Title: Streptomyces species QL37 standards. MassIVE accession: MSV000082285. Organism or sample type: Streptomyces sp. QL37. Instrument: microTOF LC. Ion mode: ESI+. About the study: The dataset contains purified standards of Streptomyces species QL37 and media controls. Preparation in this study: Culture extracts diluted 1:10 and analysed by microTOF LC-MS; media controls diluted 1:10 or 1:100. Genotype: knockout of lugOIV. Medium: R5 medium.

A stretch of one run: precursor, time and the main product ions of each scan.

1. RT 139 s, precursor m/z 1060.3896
261.0768 <3>
291.1015 <3>
318.1125 <31>
319.1114 <6>
336.1226 <16>
337.1186 <5>
354.1344 <100>
355.1369 <18>
356.1368 <3>
376.1204 <4>

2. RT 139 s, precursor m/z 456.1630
234.0792 <4>
235.0883 <4>
249.0677 <3>
263.0847 <66>
264.0905 <44>
265.0935 <7>
279.0788 <3>
369.1242 <7>
370.1276 <2>
412.1425 <5>
413.1503 <8>
437.1512 <22>
438.1487 <8>
456.1644 <100>

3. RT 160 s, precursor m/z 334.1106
245.0922 <4>
249.0872 <9>
263.1078 <25>
267.0667 <8>
273.0856 <16>
276.0787 <5>
288.1127 <12>
291.1031 <7>
292.0828 <5>
306.1268 <27>
307.1067 <5>
316.0998 <100>
317.1002 <30>
319.0985 <13>

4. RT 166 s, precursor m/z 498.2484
105.0683 <37>
129.0673 <25>
138.0536 <25>
143.0836 <42>
147.0810 <27>
181.0986 <25>
195.1085 <30>
207.1151 <32>
317.0883 <66>
331.1605 <26>
426.2047 <26>
462.2316 <31>
480.2365 <62>
498.2493 <100>

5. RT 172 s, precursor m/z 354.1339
264.0776 <35>
269.0833 <60>
278.0872 <38>
293.0896 <30>
294.0832 <37>
304.0984 <57>
306.1075 <33>
307.0957 <35>
311.0936 <86>
312.0931 <27>
318.1124 <30>
322.0991 <39>
335.0929 <100>
336.1147 <65>

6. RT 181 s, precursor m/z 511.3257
100.0731 <8>
144.0655 <8>
265.1053 <13>
265.1793 <9>
267.1583 <100>
268.1571 <12>
291.1026 <21>
292.1082 <7>
303.1035 <18>
317.0839 <16>
333.1145 <36>
337.2560 <12>
349.0534 <21>
354.2798 <18>

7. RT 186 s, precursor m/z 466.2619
105.0660 <56>
117.0671 <60>
119.0858 <81>
143.0857 <97>
157.0997 <68>
195.1135 <58>
197.1296 <77>
213.1262 <83>
225.1243 <71>
263.1447 <69>
311.1665 <66>
317.0879 <100>
448.2414 <66>
452.1153 <66>

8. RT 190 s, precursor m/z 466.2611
121.0648 <9>
131.0830 <8>
143.0861 <9>
147.1129 <8>
193.0974 <7>
213.1191 <8>
223.1433 <10>
291.1013 <15>
303.1039 <8>
317.0835 <23>
318.0864 <12>
349.0555 <9>
452.1145 <100>
453.1154 <22>

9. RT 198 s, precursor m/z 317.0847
246.0918 <3>
247.1015 <14>
248.1039 <2>
258.0927 <4>
274.0887 <12>
275.0961 <14>
290.1214 <100>
291.1230 <15>

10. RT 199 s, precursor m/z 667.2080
261.0856 <15>
274.0864 <9>
287.1296 <9>
288.1281 <9>
290.1210 <28>
291.1046 <13>
317.0829 <100>
318.1069 <67>
319.1018 <14>
328.1049 <9>
334.1098 <88>
335.1088 <23>
355.2643 <61>
356.2692 <15>

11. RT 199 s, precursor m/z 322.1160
247.0954 <8>
248.1019 <14>
259.0927 <4>
260.0863 <4>
271.0779 <7>
274.0898 <4>
275.0941 <19>
276.0964 <15>
290.1190 <16>
291.1221 <100>
292.1234 <24>
303.1043 <9>
319.1176 <13>
320.1213 <5>

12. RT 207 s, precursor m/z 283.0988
99.0531 <3>
141.0619 <4>
169.0622 <12>
184.0456 <6>
197.0630 <12>
198.0727 <5>
199.0731 <10>
222.0646 <7>
223.0768 <6>
225.0539 <100>
226.0562 <20>
241.0753 <5>
265.0840 <6>

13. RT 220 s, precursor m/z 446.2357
185.0598 <15>
279.1019 <38>
291.1025 <100>
303.1034 <33>
305.1130 <18>
313.1272 <18>
315.0986 <31>
317.0900 <24>
319.0940 <27>
321.1109 <20>
333.1153 <69>
334.1192 <31>
372.1537 <18>
415.1143 <20>

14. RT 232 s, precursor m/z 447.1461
275.1017 <17>
279.1038 <70>
291.1025 <86>
292.1056 <21>
303.1059 <40>
317.0838 <35>
321.1145 <26>
361.1530 <17>
365.0697 <37>
372.1609 <100>
373.1505 <81>
374.1514 <18>
414.1740 <19>
445.2817 <18>

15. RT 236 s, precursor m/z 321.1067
205.0761 <49>
206.0748 <6>
232.0884 <6>
233.0717 <30>
260.0853 <8>
261.0685 <43>
262.0763 <6>
275.1070 <17>
279.0890 <100>
280.0944 <20>
303.1038 <27>
304.1058 <8>
306.0894 <7>
307.0752 <7>

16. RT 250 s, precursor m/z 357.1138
276.0878 <30>
280.0686 <31>
290.1320 <33>
291.1003 <32>
295.1036 <37>
312.1000 <49>
316.1026 <34>
318.1087 <44>
326.0744 <42>
340.1069 <70>
341.1063 <100>
342.1001 <44>
343.0722 <30>
354.3148 <37>

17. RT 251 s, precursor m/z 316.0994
245.0908 <5>
272.0825 <2>
273.0823 <38>
274.0851 <7>
275.0842 <2>
276.0816 <5>
286.0778 <2>
287.0849 <2>
288.1031 <4>
291.1049 <4>
301.0814 <8>
304.0747 <27>
305.0799 <2>
316.0998 <100>

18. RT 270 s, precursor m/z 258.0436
91.0484 <15>
93.0697 <8>
105.0305 <27>
152.0597 <9>
153.0739 <20>
196.0625 <10>
213.0545 <74>
214.0619 <100>
215.0659 <10>
224.0543 <11>
225.0541 <9>
239.0629 <11>
242.0590 <58>
243.0650 <13>

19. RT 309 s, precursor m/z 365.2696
107.0776 <7>
109.1041 <9>
117.0555 <7>
146.9708 <4>
189.0072 <4>
251.0455 <17>
285.2377 <10>
286.2410 <7>
292.0904 <5>
303.0873 <6>
306.0828 <4>
343.2267 <6>
347.2835 <4>
365.2729 <100>

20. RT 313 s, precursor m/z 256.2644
93.0676 <12>
95.0778 <6>
97.0898 <5>
102.0914 <6>
105.0693 <6>
107.0818 <20>
109.1063 <12>
111.0766 <7>
118.9652 <6>
121.1026 <8>
149.1332 <7>
219.2132 <9>
237.2217 <7>
256.2668 <100>

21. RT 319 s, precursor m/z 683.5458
105.0597 <7>
120.0768 <8>
261.0746 <7>
291.1058 <7>
292.0929 <9>
301.1174 <8>
303.1014 <9>
313.2646 <7>
317.1146 <8>
325.2730 <10>
334.0695 <7>
349.0620 <11>
353.2648 <100>
354.2674 <41>

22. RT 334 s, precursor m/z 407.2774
91.0481 <2>
107.0750 <3>
117.0579 <1>
131.0835 <1>
173.0951 <1>
199.1416 <2>
209.1327 <3>
325.2741 <19>
326.2739 <4>
327.2809 <2>
335.2521 <1>
405.2825 <2>
407.2770 <100>

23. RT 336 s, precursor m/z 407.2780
119.0943 <2>
153.0721 <3>
223.1249 <2>
267.1792 <2>
277.2234 <3>
325.2712 <11>
326.2761 <2>
340.1736 <3>
347.2520 <2>
391.2963 <2>
407.2740 <100>

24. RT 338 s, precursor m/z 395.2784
117.0549 <3>
139.0648 <3>
257.2457 <3>
313.1786 <2>
313.2771 <17>
314.2804 <5>
315.2888 <3>
393.1171 <2>
393.2897 <8>
395.2763 <100>

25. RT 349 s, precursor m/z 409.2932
105.0634 <4>
109.1062 <3>
121.0893 <4>
123.0938 <8>
197.1397 <3>
327.2897 <25>
328.2950 <8>
351.2655 <5>
409.2932 <100>

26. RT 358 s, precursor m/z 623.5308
115.0850 <4>
331.9559 <3>
351.9592 <3>
365.3187 <3>
366.3080 <3>
393.9712 <4>
413.9789 <3>
415.9677 <3>
455.9902 <3>
475.9941 <3>
477.9884 <7>
540.0073 <14>
558.0158 <5>
622.0298 <100>

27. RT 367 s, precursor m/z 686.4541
133.0825 <3>
195.1025 <3>
273.1800 <3>
298.1695 <3>
352.2899 <2>
441.3160 <3>
549.4804 <6>
550.4864 <3>
643.4272 <2>
667.5570 <4>
683.3598 <4>
683.7898 <5>
684.1245 <3>
686.4529 <100>

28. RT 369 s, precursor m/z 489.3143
189.0389 <5>
245.0935 <6>
265.0589 <33>
266.0581 <5>
321.1287 <66>
322.1273 <11>
377.1899 <100>
378.1942 <32>
379.1995 <11>
433.2434 <22>
434.2502 <4>
470.4157 <5>
486.3879 <7>
487.3821 <9>

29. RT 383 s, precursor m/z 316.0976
230.0588 <6>
245.0885 <8>
247.0895 <8>
272.0839 <6>
273.0805 <43>
274.0858 <15>
275.0948 <6>
288.0908 <8>
290.1207 <39>
291.1107 <5>
299.0857 <9>
301.0772 <5>
313.2301 <7>
316.0964 <100>

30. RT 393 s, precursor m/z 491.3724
239.0986 <3>
247.0931 <4>
293.1352 <2>
447.3533 <11>
448.3487 <2>
488.4085 <4>
489.3176 <4>
491.3694 <100>

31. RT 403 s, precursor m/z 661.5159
137.0721 <3>
138.0518 <2>
417.2728 <2>
419.2840 <35>
420.2921 <7>
433.3044 <9>
434.3039 <2>
495.2525 <2>
519.4343 <5>
520.4439 <3>
658.7675 <2>
659.4907 <11>
659.9371 <2>
661.5145 <100>

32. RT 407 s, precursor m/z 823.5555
446.2916 <7>
491.3099 <5>
549.3590 <4>
563.3747 <3>
607.4039 <5>
656.4363 <4>
665.4385 <4>
788.5121 <3>
789.1169 <3>
809.3422 <3>
820.5500 <4>
820.7563 <4>
821.5627 <4>
823.5579 <100>

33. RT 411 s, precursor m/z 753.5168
469.2878 <7>
483.2747 <7>
497.2745 <38>
498.2759 <10>
511.2870 <17>
512.2906 <7>
577.4784 <15>
750.5175 <8>
750.7060 <5>
750.9001 <14>
751.1114 <11>
751.3230 <11>
751.5129 <11>
753.5178 <100>

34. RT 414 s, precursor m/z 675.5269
137.0686 <6>
183.0757 <4>
387.2964 <2>
419.2963 <6>
431.2946 <12>
432.2995 <3>
433.3050 <37>
434.3076 <6>
435.3159 <3>
533.4564 <5>
548.3521 <2>
673.0189 <2>
673.5161 <42>
675.5294 <100>

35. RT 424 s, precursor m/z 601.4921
359.2654 <13>
360.2662 <7>
373.2855 <31>
374.2943 <4>
601.4926 <100>

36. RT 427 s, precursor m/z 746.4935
327.0763 <6>
383.1427 <10>
384.1375 <4>
439.2057 <26>
440.2079 <8>
495.2652 <100>
496.2747 <33>
497.2707 <6>
551.3325 <61>
552.3344 <30>
553.3337 <4>
607.3951 <25>
608.3951 <16>
663.4570 <5>

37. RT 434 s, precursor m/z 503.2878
399.2289 <4>
437.1943 <6>
457.2824 <15>
463.3896 <5>
501.2979 <11>
503.2877 <100>

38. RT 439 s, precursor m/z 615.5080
359.2637 <1>
373.2846 <42>
374.2849 <7>
375.2952 <1>
387.3017 <4>
388.3151 <2>
615.5093 <100>

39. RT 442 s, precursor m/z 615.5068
359.2635 <1>
373.2821 <48>
374.2868 <13>
375.2960 <1>
387.3002 <10>
388.2984 <2>
613.3773 <1>
613.5602 <1>
615.5063 <100>

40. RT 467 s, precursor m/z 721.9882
242.2887 <12>
510.3179 <10>
541.3635 <16>
546.3536 <10>
561.5486 <10>
563.3828 <11>
620.1833 <12>
641.4401 <17>
680.5982 <10>
685.7122 <11>
708.0545 <10>
712.6536 <11>
720.3005 <10>
721.9864 <100>

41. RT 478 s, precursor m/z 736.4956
343.7929 <4>
496.3236 <5>
504.3210 <4>
621.4207 <5>
723.4640 <4>
724.6826 <5>
732.6959 <5>
732.9014 <10>
733.0926 <5>
733.3009 <12>
733.4986 <5>
733.7074 <4>
734.1013 <5>
736.4961 <100>

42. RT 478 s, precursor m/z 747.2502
709.3834 <53>
710.3766 <19>
711.3888 <8>
736.6937 <7>
743.4967 <11>
743.6667 <10>
744.0101 <10>
744.7125 <22>
744.8824 <62>
745.1533 <26>
745.2988 <49>
745.5099 <67>
745.6989 <44>
747.2573 <100>

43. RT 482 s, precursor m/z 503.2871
240.2243 <5>
242.2877 <7>
425.8497 <4>
437.1834 <8>
457.2728 <10>
458.2899 <4>
501.2889 <13>
503.2862 <100>

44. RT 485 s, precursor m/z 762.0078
511.3293 <9>
649.4383 <10>
707.4812 <8>
736.4925 <9>
744.9077 <11>
745.1355 <9>
746.5107 <10>
747.2634 <11>
747.5029 <9>
758.5201 <9>
759.5131 <10>
760.3344 <10>
760.5068 <13>
762.0150 <100>

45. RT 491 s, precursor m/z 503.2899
437.1976 <9>
439.8383 <4>
457.2845 <16>
458.2744 <4>
500.2704 <8>
501.2849 <21>
503.2903 <100>

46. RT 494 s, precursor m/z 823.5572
794.5166 <12>
809.2885 <11>
811.5582 <11>
811.7405 <13>
811.9448 <13>
812.1389 <23>
820.1490 <12>
820.3394 <30>
820.5438 <92>
820.7490 <80>
820.9478 <44>
821.1464 <51>
821.3461 <44>
823.5493 <100>

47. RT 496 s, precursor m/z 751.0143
468.3045 <6>
490.4059 <5>
533.8484 <5>
611.8940 <4>
651.4213 <5>
715.8765 <9>
736.4864 <4>
738.3027 <5>
747.4939 <10>
747.7113 <5>
747.9254 <7>
748.5004 <9>
749.0443 <6>
751.0099 <100>

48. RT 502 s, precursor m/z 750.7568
460.2991 <8>
475.3041 <9>
488.3201 <8>
548.3623 <7>
550.3788 <7>
735.8901 <9>
736.2907 <11>
747.5132 <26>
748.0180 <9>
748.3311 <12>
748.4960 <17>
748.6579 <12>
748.8264 <9>
750.7578 <100>

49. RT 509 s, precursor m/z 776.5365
753.5187 <6>
765.3275 <10>
765.5224 <11>
765.7363 <7>
771.9117 <6>
773.5274 <10>
773.7093 <15>
773.9270 <28>
774.1229 <27>
774.3290 <28>
774.5250 <28>
774.7263 <8>
774.9346 <15>
776.5279 <100>

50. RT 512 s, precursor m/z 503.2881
437.2052 <5>
457.2770 <13>
500.2610 <7>
501.3009 <17>
503.2864 <100>

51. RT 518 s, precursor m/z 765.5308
424.7783 <5>
430.5247 <5>
728.7436 <6>
748.4943 <6>
750.5131 <6>
762.1133 <11>
762.3214 <15>
762.5191 <22>
762.7141 <7>
763.1201 <13>
763.4934 <6>
763.6965 <7>
763.8766 <6>
765.5256 <100>

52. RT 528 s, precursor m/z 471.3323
427.2588 <5>
471.3294 <100>

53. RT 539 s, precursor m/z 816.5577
446.3202 <5>
700.9688 <6>
788.3419 <5>
802.9623 <7>
803.3506 <12>
806.3425 <10>
806.5405 <7>
811.7579 <5>
812.5532 <7>
814.3550 <6>
814.5507 <7>
814.7562 <27>
814.9630 <34>
816.5598 <100>

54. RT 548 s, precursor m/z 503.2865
183.0609 <6>
437.1952 <8>
438.2061 <5>
457.2745 <19>
500.2563 <7>
501.2745 <26>
503.2840 <100>

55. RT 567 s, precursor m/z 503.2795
205.0520 <5>
437.1916 <7>
457.2907 <15>
458.2843 <5>
499.2680 <8>
500.2345 <4>
501.2847 <9>
503.2802 <100>
